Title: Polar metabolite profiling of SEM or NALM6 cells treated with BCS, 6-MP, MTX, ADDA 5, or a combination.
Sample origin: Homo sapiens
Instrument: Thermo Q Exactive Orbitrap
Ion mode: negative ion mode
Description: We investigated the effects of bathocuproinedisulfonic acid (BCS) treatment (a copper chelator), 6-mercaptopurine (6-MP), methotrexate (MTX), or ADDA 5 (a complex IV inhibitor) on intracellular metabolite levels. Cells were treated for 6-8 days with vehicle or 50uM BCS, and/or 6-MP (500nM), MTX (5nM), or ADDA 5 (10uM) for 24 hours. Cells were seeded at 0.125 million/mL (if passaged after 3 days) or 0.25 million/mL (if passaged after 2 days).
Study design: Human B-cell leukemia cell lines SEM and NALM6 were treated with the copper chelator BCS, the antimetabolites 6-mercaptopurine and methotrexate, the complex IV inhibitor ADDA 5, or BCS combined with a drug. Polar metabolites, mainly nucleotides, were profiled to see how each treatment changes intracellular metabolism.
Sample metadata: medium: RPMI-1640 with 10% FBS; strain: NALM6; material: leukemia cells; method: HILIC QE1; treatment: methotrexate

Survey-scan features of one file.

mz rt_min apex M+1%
335.044 8.90 4.7e5 -
151.994 8.90 4.6e5 -
563.949 8.90 4.4e5 -
272.089 8.90 4.4e5 -
231.051 8.90 4.1e5 -
229.986 8.90 3.9e5 -
163.077 8.90 3.9e5 -
294.994 8.90 3.7e5 -
232.047 8.90 3.7e5 -
295.970 8.90 3.6e5 -
368.009 8.90 3.6e5 -
226.018 8.90 3.5e5 -
362.055 8.90 3.5e5 -
369.004 8.90 3.3e5 -
246.062 8.90 3.3e5 -
139.015 8.90 3.3e5 -
384.077 8.90 3.2e5 -
192.030 8.90 3.2e5 -
321.001 8.90 3.1e5 -
89.025 9.00 4.8e6 -
85.030 9.00 4.2e6 -
144.030 9.00 1.0e6 -
251.024 9.00 7.3e5 -
213.002 9.00 6.9e5 -
248.078 9.00 5.9e5 -
267.072 9.00 4.9e5 -
96.009 9.00 3.6e5 -
426.023 9.11 2.9e6 11
126.020 9.11 1.6e6 -
339.058 9.11 1.0e6 10
566.114 9.11 9.1e5 24
313.045 9.11 8.4e5 -
318.095 9.11 7.0e5 21
217.016 9.11 5.4e5 -
584.125 9.11 5.4e5 33
382.081 9.11 4.6e5 7
465.089 9.11 3.9e5 -
337.056 9.11 3.9e5 -
263.018 9.11 3.6e5 -
165.067 9.11 3.4e5 -
230.067 9.11 3.1e5 -
73.017 9.14 1.1e6 -
147.036 9.16 1.0e6 -
346.056 9.19 4.3e5 -
300.506 9.19 3.6e5 -
191.011 9.22 1.3e6 -
129.014 9.22 1.1e6 -
403.063 9.22 4.9e5 -
144.007 9.24 3.6e6 -
174.017 9.24 2.8e6 -
103.004 9.24 1.7e6 -
343.029 9.24 1.0e6 19
341.073 9.24 9.6e5 -
341.975 9.24 6.7e5 -
299.039 9.24 5.3e5 -
183.007 9.27 1.3e6 -
185.004 9.27 3.8e5 -
71.014 9.30 3.6e6 -
119.035 9.30 2.0e6 -
130.999 9.30 1.9e6 -
88.012 9.30 1.8e6 -
73.030 9.30 1.5e6 -
190.036 9.30 1.5e6 -
193.035 9.30 1.0e6 -
86.001 9.30 1.0e6 -
146.018 9.30 9.1e5 -
207.051 9.30 8.0e5 -
208.046 9.30 7.0e5 -
86.033 9.30 5.3e5 -
83.025 9.30 5.1e5 -
302.534 9.32 4.8e6 24
390.037 9.32 4.8e6 -
423.040 9.32 1.2e6 -
425.004 9.32 1.2e6 22
281.028 9.32 8.7e5 16
441.051 9.32 7.5e5 21
361.040 9.32 7.3e5 -
599.021 9.32 6.9e5 25
116.035 9.32 5.7e5 -
251.018 9.32 4.8e5 -
253.050 9.32 4.4e5 -
186.953 9.32 4.3e5 -
502.981 9.32 4.1e5 -
256.047 9.32 3.9e5 -
222.041 9.32 3.6e5 -
361.018 9.32 3.3e5 -
586.993 9.32 3.2e5 -
257.982 9.35 4.9e6 13
601.072 9.35 3.0e6 20
381.049 9.35 2.8e6 -
503.056 9.35 2.6e6 24
382.063 9.35 2.5e6 9
294.084 9.35 2.4e6 9
363.038 9.35 1.9e6 6
338.074 9.35 1.6e6 16
304.061 9.35 1.6e6 9
217.016 9.35 1.6e6 -
320.063 9.35 1.5e6 14
339.960 9.35 1.4e6 19
583.061 9.35 1.4e6 16
405.030 9.35 1.2e6 -
443.014 9.35 1.0e6 18
461.025 9.35 9.0e5 -
276.073 9.35 8.9e5 -
380.053 9.35 7.2e5 -
365.054 9.35 7.2e5 -
364.053 9.35 6.4e5 -
347.043 9.35 6.2e5 -
212.057 9.35 6.1e5 -
617.031 9.35 6.0e5 -
362.042 9.35 5.8e5 -
506.060 9.35 5.5e5 -
319.079 9.35 5.2e5 -
613.141 9.35 5.2e5 -
635.042 9.35 5.1e5 -
363.069 9.35 4.7e5 -
292.068 9.35 4.7e5 -
600.074 9.35 4.5e5 -
307.066 9.35 4.5e5 -
512.108 9.35 4.2e5 -
248.042 9.35 4.1e5 -
202.072 9.35 3.6e5 -
100.041 9.38 2.7e6 -
88.988 9.38 2.5e6 -
402.061 9.38 1.8e6 -
131.024 9.38 1.8e6 -
129.015 9.38 1.3e6 -
129.026 9.38 7.3e5 -
191.032 9.38 5.2e5 -
277.018 9.40 1.3e6 -
128.007 9.40 7.9e5 -
381.543 9.40 6.4e5 -
151.051 9.40 6.1e5 -
152.981 9.40 6.0e5 -
193.062 9.40 5.2e5 -
223.025 9.40 3.8e5 -
178.051 9.40 3.2e5 -
504.010 9.42 5.3e5 -
481.040 9.43 6.0e5 -
755.077 9.43 4.0e5 -
179.046 9.43 4.0e5 -
424.043 9.54 2.3e6 -
184.025 9.54 1.1e6 -
365.084 9.54 9.6e5 -
170.046 9.54 9.6e5 -
140.035 9.54 9.1e5 -
339.058 9.54 8.4e5 -
421.025 9.54 7.2e5 -
440.999 9.54 6.8e5 21
337.090 9.54 6.0e5 -
438.983 9.54 5.1e5 21
377.034 9.54 5.0e5 32
275.014 9.54 4.8e5 -
194.046 9.54 4.5e5 -
129.014 9.54 3.8e5 -
503.056 9.54 3.7e5 -
223.025 9.54 3.7e5 -
422.989 9.54 3.6e5 -
459.001 9.54 3.4e5 -
182.046 9.54 3.4e5 -
281.028 9.54 3.4e5 -
111.020 9.54 3.3e5 -
227.961 9.56 1.9e6 8
366.068 9.56 1.1e6 -
406.032 9.56 4.2e6 -
415.038 9.56 3.7e6 14
228.997 9.56 2.1e6 7
183.971 9.56 1.8e6 -
437.019 9.56 1.6e6 13
161.009 9.56 1.4e6 -
255.233 9.56 1.2e6 18
379.033 9.56 9.2e5 17
428.950 9.56 8.9e5 -
166.015 9.56 8.7e5 20
72.993 9.56 8.3e5 -
154.981 9.56 7.9e5 -
381.982 9.56 7.6e5 -
382.966 9.56 6.5e5 17
259.985 9.56 6.1e5 -
283.265 9.56 5.7e5 -
152.981 9.56 5.5e5 -
246.975 9.56 5.3e5 -
456.994 9.56 4.2e5 -
189.021 9.56 4.0e5 -
169.008 9.56 3.9e5 -
417.054 9.56 3.8e5 -
233.011 9.56 3.7e5 -
222.041 9.56 3.5e5 -
165.067 9.56 3.4e5 -
202.036 9.56 3.4e5 -
310.989 9.56 3.3e5 -
123.057 9.56 3.1e5 -
118.999 9.59 1.0e6 -
399.042 9.59 9.3e5 12
76.012 9.59 5.8e5 -
427.054 9.64 3.2e6 15
426.058 9.64 7.7e5 -
245.972 9.65 5.4e6 -
96.970 9.65 5.4e6 -
306.986 9.65 3.6e6 -
117.019 9.65 2.4e6 -
302.052 9.65 2.4e6 15
112.988 9.65 9.7e5 -
399.042 9.65 7.9e5 -
382.966 9.65 7.9e5 -
335.074 9.65 6.6e5 -
259.985 9.65 5.9e5 -
426.023 9.65 5.7e5 -
381.049 9.65 5.7e5 -
323.062 9.65 5.1e5 6
305.052 9.65 4.9e5 6
453.994 9.65 4.9e5 20
293.176 9.65 4.9e5 -
258.985 9.65 4.6e5 -
416.041 9.65 4.5e5 -
440.999 9.65 4.3e5 -
118.051 9.65 4.2e5 -
392.037 9.65 4.2e5 -
363.038 9.65 4.0e5 -
308.982 9.65 3.9e5 -
369.988 9.65 3.5e5 7
162.041 9.65 3.5e5 -
602.988 9.65 3.4e5 -
343.042 9.65 3.2e5 -
503.056 9.66 3.3e5 21
333.060 9.73 8.1e5 -
174.017 9.78 2.1e6 -
73.017 9.78 2.0e6 -
146.022 9.78 8.4e5 -
180.028 9.78 7.4e5 -
394.032 9.85 4.4e5 -
362.085 9.85 4.0e5 -
349.023 9.86 5.7e6 11
96.970 9.86 5.6e6 -
578.960 9.86 4.9e6 26
377.018 9.86 4.2e6 13
101.025 9.86 3.8e6 -
138.020 9.86 3.8e6 9
87.009 9.86 2.9e6 -
362.006 9.86 2.7e6 -
201.004 9.86 2.6e6 -
318.016 9.86 2.5e6 -
110.025 9.86 2.3e6 -
392.017 9.86 2.2e6 -
123.999 9.86 1.9e6 -
395.028 9.86 1.8e6 19
348.026 9.86 1.5e6 -
161.046 9.86 1.5e6 -
80.965 9.86 1.4e6 -
351.038 9.86 1.2e6 11
247.027 9.86 1.1e6 -
155.993 9.86 1.1e6 -
129.031 9.86 1.1e6 -
183.971 9.86 1.1e6 -
335.017 9.86 1.1e6 -
465.089 9.86 1.0e6 17
376.022 9.86 1.0e6 -
86.025 9.86 7.5e5 -
85.004 9.86 7.0e5 -
78.959 9.86 6.6e5 -
169.014 9.86 6.4e5 -
305.033 9.86 5.8e5 -
361.023 9.86 5.6e5 -
125.025 9.86 5.5e5 -
321.028 9.86 5.2e5 -
307.990 9.86 5.0e5 -
332.031 9.86 4.7e5 -
291.017 9.86 4.2e5 -
219.032 9.86 4.2e5 -
167.005 9.86 3.9e5 -
98.967 9.86 3.7e5 -
133.019 9.86 3.7e5 -
222.062 9.86 3.3e5 -
198.986 9.86 3.2e5 -
333.028 9.88 1.8e6 11
242.055 9.88 6.9e5 -
275.022 9.89 4.2e6 9
273.073 9.89 3.8e6 12
177.004 9.89 2.3e6 -
243.063 9.89 1.5e6 9
335.976 9.89 1.3e6 -
379.966 9.89 1.3e6 -
274.026 9.89 1.1e6 -
185.009 9.89 1.0e6 -
381.982 9.89 8.9e5 -
76.970 9.89 5.8e5 -
266.982 9.89 4.9e5 -
345.058 9.92 2.1e6 17
144.007 9.92 6.2e5 -
137.025 9.92 4.5e5 -
185.987 9.92 3.9e5 -
192.052 10.00 8.2e5 -
266.089 10.00 7.9e5 11
172.958 10.00 7.0e5 -
321.047 10.00 5.9e5 -
229.977 10.00 3.3e5 -
154.948 10.00 3.2e5 -
75.009 10.02 4.5e6 -
115.004 10.02 4.4e6 -
96.970 10.02 4.2e6 -
170.994 10.02 3.9e6 -
99.009 10.02 2.9e6 4
110.025 10.02 1.9e6 -
74.025 10.02 8.4e5 -
338.074 10.02 7.9e5 12
118.015 10.02 7.7e5 -
83.025 10.02 7.2e5 -
266.981 10.02 5.4e5 -
146.010 10.02 5.4e5 -
95.980 10.02 5.1e5 -
116.983 10.02 4.5e5 -
218.031 10.02 4.0e5 -
365.037 10.02 3.4e5 -
392.017 10.05 2.2e6 -
174.017 10.05 1.8e6 -
73.017 10.05 9.3e5 -
144.007 10.05 6.3e5 -
128.012 10.05 5.5e5 -
180.028 10.05 5.2e5 -
192.964 10.08 3.6e5 -
365.084 10.12 3.0e6 13
425.039 10.18 1.5e6 -
581.094 10.18 4.6e5 -
406.032 10.18 4.5e5 -
437.019 10.18 3.1e6 15
351.038 10.18 1.7e6 13
379.033 10.18 1.3e6 10
307.048 10.18 1.0e6 12
279.053 10.18 8.6e5 10
422.994 10.18 8.1e5 5
423.000 10.18 7.4e5 -
348.058 10.18 4.7e5 -
534.971 10.18 4.2e5 10
135.023 10.18 4.0e5 -
350.042 10.18 4.0e5 -
139.023 10.18 3.8e5 -
135.035 10.21 1.6e6 -
135.037 10.21 9.0e5 -
75.009 10.24 5.0e6 -
88.988 10.24 2.9e6 -
96.970 10.24 2.6e6 -
101.025 10.24 2.5e6 -
72.993 10.24 2.3e6 -
87.009 10.24 2.0e6 -
135.025 10.24 1.9e6 -
191.020 10.24 1.4e6 -
103.004 10.24 1.1e6 -
85.030 10.24 8.9e5 -
78.959 10.24 8.5e5 -
89.006 10.24 6.7e5 -
76.970 10.24 6.1e5 -
112.988 10.24 5.8e5 -
83.014 10.24 5.4e5 -
95.980 10.24 4.0e5 -
118.015 10.24 3.2e5 -
415.037 10.26 1.8e6 9
164.028 10.26 4.0e5 -
527.958 10.29 4.8e6 29
735.981 10.29 2.8e6 32
351.038 10.29 2.2e6 -
456.994 10.29 2.0e6 14
263.977 10.29 2.0e6 -
135.025 10.29 1.8e6 -
379.033 10.29 1.4e6 -
307.048 10.29 1.4e6 7
282.021 10.29 1.3e6 20
264.474 10.29 1.3e6 -
392.904 10.29 1.2e6 26
367.487 10.29 1.1e6 32
255.233 10.29 1.1e6 -
332.063 10.29 9.1e5 -
284.979 10.29 8.5e5 -
279.053 10.29 8.2e5 -
545.969 10.29 6.2e5 19
458.041 10.29 6.2e5 20
283.265 10.29 6.2e5 -
350.042 10.29 5.4e5 -
549.970 10.29 4.9e5 -
576.031 10.29 4.8e5 28
438.983 10.29 4.7e5 -
239.004 10.29 4.4e5 -
281.464 10.29 4.3e5 -
310.989 10.29 4.1e5 -
134.988 10.29 4.1e5 -
275.014 10.29 3.9e5 -
291.009 10.29 3.5e5 -
306.053 10.29 3.3e5 -
135.041 10.29 3.2e5 -
368.009 10.35 5.6e6 -
228.997 10.35 1.5e6 -
427.027 10.35 9.0e5 -
423.053 10.35 7.5e5 -
423.047 10.35 4.9e5 -
135.039 10.35 4.8e5 -
366.068 10.35 4.2e5 22
154.948 10.35 4.1e5 -
266.979 10.35 4.1e5 -
161.026 10.35 4.0e5 -
277.018 10.35 3.7e5 -
516.974 10.35 3.7e5 -
